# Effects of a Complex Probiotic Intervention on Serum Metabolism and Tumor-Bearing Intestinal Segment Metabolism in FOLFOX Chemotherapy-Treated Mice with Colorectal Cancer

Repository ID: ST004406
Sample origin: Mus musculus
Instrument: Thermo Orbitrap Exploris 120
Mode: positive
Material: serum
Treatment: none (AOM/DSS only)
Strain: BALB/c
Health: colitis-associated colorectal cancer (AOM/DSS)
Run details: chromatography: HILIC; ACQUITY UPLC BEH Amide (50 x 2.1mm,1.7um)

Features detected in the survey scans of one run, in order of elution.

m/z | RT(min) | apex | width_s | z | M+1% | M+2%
274.274 | 2.78 | 3.4e5 | 20 | - | - | -
260.074 | 2.78 | 3.4e5 | 6 | - | - | -
349.073 | 2.78 | 3.3e5 | 3 | - | - | -
302.160 | 2.78 | 3.3e5 | 3 | - | - | -
86.060 | 2.78 | 3.0e5 | 3 | - | - | -
98.071 | 2.78 | 3.0e5 | 12 | - | - | -
172.063 | 2.78 | 2.7e5 | 5 | - | - | -
174.055 | 2.78 | 2.6e5 | 12 | - | - | -
110.071 | 2.78 | 2.6e5 | 16 | - | - | -
150.078 | 2.78 | 2.4e5 | 3 | - | - | -
162.055 | 2.78 | 2.1e5 | 6 | - | - | -
116.082 | 2.78 | 2.0e5 | 9 | - | - | -
517.174 | 2.78 | 1.9e5 | 3 | - | - | -
112.062 | 2.78 | 1.8e5 | 16 | - | - | -
145.076 | 2.78 | 1.8e5 | 7 | - | - | -
332.134 | 2.78 | 1.7e5 | 5 | - | - | -
144.113 | 2.78 | 1.3e5 | 18 | - | - | -
126.066 | 2.78 | 1.1e5 | 17 | - | - | -
126.990 | 2.78 | 1.1e5 | 10 | - | - | -
261.040 | 2.78 | 1.1e5 | 4 | - | - | -
249.037 | 2.78 | 1.0e5 | 4 | - | - | -
350.112 | 2.78 | 9.4e4 | 6 | - | - | -
200.128 | 2.78 | 9.1e4 | 3 | - | - | -
144.138 | 2.78 | 9.0e4 | 12 | - | - | -
262.119 | 2.78 | 7.7e4 | 3 | - | - | -
487.035 | 2.78 | 7.7e4 | 4 | - | - | -
155.118 | 2.78 | 7.1e4 | 8 | - | - | -
172.087 | 2.78 | 7.0e4 | 6 | - | - | -
363.145 | 2.78 | 6.8e4 | 3 | - | - | -
156.113 | 2.78 | 6.7e4 | 4 | - | - | -
290.269 | 2.78 | 6.4e4 | 6 | - | - | -
220.108 | 2.79 | 3.3e6 | 9 | 1 | 11 | -
180.049 | 2.79 | 1.6e6 | 4 | - | - | -
196.023 | 2.79 | 1.0e6 | 4 | - | - | -
246.095 | 2.79 | 9.9e5 | 3 | - | - | -
233.063 | 2.79 | 7.7e5 | 4 | - | - | -
359.125 | 2.79 | 6.5e5 | 14 | 1 | 14 | -
262.069 | 2.79 | 2.4e5 | 4 | - | - | -
245.066 | 2.79 | 2.2e5 | 5 | - | - | -
163.050 | 2.79 | 2.2e5 | 17 | - | - | -
237.098 | 2.79 | 2.0e5 | 8 | - | - | -
188.082 | 2.79 | 1.9e5 | 18 | - | - | -
266.173 | 2.79 | 1.4e5 | 14 | - | - | -
345.135 | 2.79 | 1.3e5 | 8 | - | - | -
302.064 | 2.79 | 1.2e5 | 8 | - | - | -
261.144 | 2.79 | 1.1e5 | 3 | - | - | -
457.162 | 2.79 | 1.1e5 | 5 | - | - | -
304.062 | 2.79 | 1.0e5 | 8 | - | - | -
185.071 | 2.79 | 1.0e5 | 8 | - | - | -
413.084 | 2.79 | 9.6e4 | 5 | - | - | -
183.088 | 2.79 | 9.2e4 | 3 | - | - | -
346.072 | 2.79 | 7.4e4 | 3 | - | - | -
429.210 | 2.79 | 7.1e4 | 5 | - | - | -
224.113 | 2.80 | 1.5e6 | 3 | - | - | -
239.100 | 2.80 | 1.3e6 | 3 | 1 | 10 | -
430.317 | 2.80 | 7.4e5 | 3 | - | - | -
85.028 | 2.80 | 5.9e5 | 3 | - | - | -
402.057 | 2.80 | 4.6e5 | 3 | - | - | -
206.102 | 2.80 | 4.4e5 | 3 | - | - | -
267.095 | 2.80 | 4.4e5 | 3 | - | - | -
255.074 | 2.80 | 4.4e5 | 3 | - | - | -
492.089 | 2.80 | 4.1e5 | 3 | - | - | -
156.042 | 2.80 | 3.7e5 | 6 | - | - | -
184.003 | 2.80 | 2.8e5 | 5 | - | - | -
283.069 | 2.80 | 2.1e5 | 3 | - | - | -
364.177 | 2.80 | 2.1e5 | 4 | - | - | -
296.021 | 2.80 | 2.1e5 | 3 | - | - | -
265.592 | 2.80 | 2.0e5 | 4 | - | - | -
477.214 | 2.80 | 1.9e5 | 4 | - | - | -
288.087 | 2.80 | 1.9e5 | 14 | - | - | -
107.049 | 2.80 | 1.8e5 | 15 | - | - | -
347.151 | 2.80 | 1.6e5 | 8 | - | - | -
85.027 | 2.80 | 1.3e5 | 3 | - | - | -
252.157 | 2.80 | 1.1e5 | 5 | - | - | -
289.072 | 2.80 | 9.0e4 | 5 | - | - | -
424.049 | 2.80 | 8.9e4 | 3 | - | - | -
216.134 | 2.80 | 7.7e4 | 9 | - | - | -
176.011 | 2.81 | 3.3e6 | 3 | 1 | 7 | 7
582.121 | 2.81 | 3.1e6 | 4 | 1 | 18 | -
158.067 | 2.81 | 2.6e6 | 3 | - | - | -
383.116 | 2.81 | 2.0e6 | 5 | 1 | 13 | -
279.039 | 2.81 | 1.7e6 | 7 | 1 | 15 | -
220.557 | 2.81 | 1.4e6 | 3 | - | - | -
282.087 | 2.81 | 1.4e6 | 3 | - | - | -
323.040 | 2.81 | 1.3e6 | 3 | 1 | 8 | -
566.143 | 2.81 | 1.2e6 | 3 | 1 | 32 | 14
384.101 | 2.81 | 1.1e6 | 3 | 2 | 27 | -
140.068 | 2.81 | 1.0e6 | 5 | - | - | -
263.061 | 2.81 | 9.7e5 | 5 | - | - | -
419.080 | 2.81 | 9.5e5 | 3 | 1 | 21 | 40
446.100 | 2.81 | 8.7e5 | 3 | - | - | -
278.574 | 2.81 | 8.5e5 | 3 | - | - | -
266.036 | 2.81 | 8.0e5 | 3 | 1 | 16 | 14
281.071 | 2.81 | 7.5e5 | 3 | - | - | -
380.108 | 2.81 | 6.1e5 | 3 | 2 | 30 | -
587.131 | 2.81 | 5.0e5 | 3 | 1 | 22 | -
291.564 | 2.81 | 4.9e5 | 3 | - | - | -
244.079 | 2.81 | 4.9e5 | 5 | - | - | -
459.103 | 2.81 | 4.8e5 | 4 | - | - | -
116.047 | 2.81 | 4.0e5 | 3 | - | - | -
292.073 | 2.81 | 3.6e5 | 3 | - | - | -
348.078 | 2.81 | 3.5e5 | 4 | - | - | -
300.024 | 2.81 | 3.4e5 | 3 | - | - | -
307.062 | 2.81 | 2.9e5 | 3 | - | - | -
400.569 | 2.81 | 2.8e5 | 3 | - | - | -
283.086 | 2.81 | 2.7e5 | 3 | - | - | -
528.141 | 2.81 | 2.7e5 | 3 | - | - | -
383.603 | 2.81 | 2.6e5 | 3 | - | - | -
115.061 | 2.81 | 2.4e5 | 3 | - | - | -
301.061 | 2.81 | 2.3e5 | 3 | - | - | -
98.035 | 2.81 | 2.2e5 | 3 | - | - | -
143.019 | 2.81 | 2.0e5 | 3 | - | - | -
312.079 | 2.81 | 1.9e5 | 3 | - | - | -
212.569 | 2.81 | 1.9e5 | 3 | - | - | -
182.033 | 2.81 | 1.7e5 | 4 | - | - | -
293.571 | 2.81 | 1.7e5 | 3 | - | - | -
600.095 | 2.81 | 1.6e5 | 3 | - | - | -
264.077 | 2.81 | 1.5e5 | 3 | - | - | -
265.077 | 2.81 | 1.4e5 | 3 | - | - | -
184.046 | 2.81 | 1.4e5 | 5 | - | - | -
142.976 | 2.81 | 1.3e5 | 4 | - | - | -
265.058 | 2.81 | 1.3e5 | 11 | - | - | -
432.067 | 2.81 | 1.3e5 | 3 | - | - | -
342.035 | 2.81 | 1.3e5 | 3 | - | - | -
284.029 | 2.81 | 1.1e5 | 3 | - | - | -
160.987 | 2.81 | 8.7e4 | 3 | - | - | -
100.112 | 2.81 | 8.3e4 | 10 | - | - | -
431.165 | 2.81 | 6.8e4 | 5 | - | - | -
435.058 | 2.82 | 2.6e6 | 4 | 1 | 13 | 30
282.013 | 2.82 | 2.4e6 | 4 | 1 | 7 | -
244.058 | 2.82 | 7.6e5 | 3 | - | - | -
191.039 | 2.82 | 6.6e5 | 3 | - | - | -
294.069 | 2.82 | 6.5e5 | 3 | - | - | -
192.055 | 2.82 | 4.3e5 | 4 | - | - | -
399.080 | 2.82 | 4.1e5 | 4 | - | - | -
151.039 | 2.82 | 4.0e5 | 4 | - | - | -
245.150 | 2.82 | 3.5e5 | 7 | - | - | -
158.996 | 2.82 | 3.3e5 | 4 | - | - | -
201.052 | 2.82 | 2.9e5 | 3 | - | - | -
364.055 | 2.82 | 2.9e5 | 4 | - | - | -
286.090 | 2.82 | 2.3e5 | 14 | - | - | -
615.122 | 2.82 | 2.2e5 | 3 | - | - | -
386.124 | 2.82 | 2.1e5 | 14 | - | - | -
239.017 | 2.82 | 1.9e5 | 3 | - | - | -
544.119 | 2.82 | 1.8e5 | 3 | - | - | -
339.060 | 2.82 | 1.8e5 | 4 | - | - | -
292.052 | 2.82 | 1.7e5 | 3 | - | - | -
373.579 | 2.82 | 1.4e5 | 3 | - | - | -
254.994 | 2.82 | 1.4e5 | 3 | - | - | -
187.079 | 2.82 | 1.4e5 | 3 | - | - | -
379.064 | 2.82 | 1.3e5 | 8 | - | - | -
139.531 | 2.82 | 1.1e5 | 3 | - | - | -
409.112 | 2.82 | 1.0e5 | 3 | - | - | -
586.136 | 2.82 | 9.7e4 | 3 | - | - | -
492.204 | 2.82 | 9.5e4 | 3 | - | - | -
291.033 | 2.82 | 9.5e4 | 5 | - | - | -
315.087 | 2.82 | 9.4e4 | 7 | - | - | -
191.139 | 2.82 | 9.1e4 | 7 | - | - | -
177.007 | 2.82 | 8.7e4 | 5 | - | - | -
278.077 | 2.83 | 1.3e6 | 4 | - | - | -
552.330 | 2.83 | 1.2e6 | 3 | - | - | -
274.570 | 2.83 | 1.1e6 | 3 | - | - | -
574.313 | 2.83 | 3.8e5 | 3 | - | - | -
294.051 | 2.83 | 3.5e5 | 5 | - | - | -
363.090 | 2.83 | 3.0e5 | 7 | - | - | -
130.526 | 2.83 | 1.5e5 | 3 | - | - | -
104.053 | 2.84 | 3.1e6 | 5 | 1 | 4 | 5
549.804 | 2.84 | 2.3e6 | 3 | - | - | -
277.090 | 2.84 | 1.4e6 | 3 | - | - | -
262.552 | 2.84 | 8.9e5 | 3 | - | - | -
259.115 | 2.84 | 8.1e5 | 3 | - | - | -
541.816 | 2.84 | 7.3e5 | 3 | - | - | -
256.095 | 2.84 | 6.3e5 | 6 | - | - | -
102.055 | 2.84 | 4.3e5 | 8 | - | - | -
117.102 | 2.84 | 3.6e5 | 9 | - | - | -
293.064 | 2.84 | 3.4e5 | 3 | - | - | -
184.073 | 2.84 | 2.9e5 | 7 | - | - | -
103.087 | 2.84 | 2.0e5 | 5 | - | - | -
87.026 | 2.84 | 1.4e5 | 6 | - | - | -
429.058 | 2.84 | 9.2e4 | 5 | - | - | -
344.033 | 2.85 | 3.1e6 | 3 | - | - | -
328.055 | 2.85 | 1.2e6 | 3 | - | - | -
524.096 | 2.85 | 1.1e6 | 3 | - | - | -
111.016 | 2.85 | 5.1e5 | 8 | - | - | -
346.223 | 2.85 | 3.7e5 | 3 | - | - | -
319.103 | 2.85 | 3.1e5 | 4 | - | - | -
148.043 | 2.85 | 2.5e5 | 3 | - | - | -
348.135 | 2.85 | 1.8e5 | 3 | - | - | -
74.060 | 2.85 | 1.8e5 | 37 | - | - | -
161.128 | 2.85 | 1.4e5 | 14 | - | - | -
243.074 | 2.85 | 1.2e5 | 3 | - | - | -
318.059 | 2.85 | 1.1e5 | 7 | - | - | -
198.124 | 2.85 | 1.1e5 | 11 | - | - | -
197.140 | 2.85 | 1.0e5 | 8 | - | - | -
335.077 | 2.85 | 9.9e4 | 3 | - | - | -
386.288 | 2.85 | 8.2e4 | 7 | - | - | -
148.097 | 2.87 | 1.5e6 | 3 | - | - | -
239.100 | 2.87 | 1.1e6 | 3 | - | - | -
246.134 | 2.87 | 6.1e5 | 4 | - | - | -
102.037 | 2.87 | 4.6e5 | 11 | - | - | -
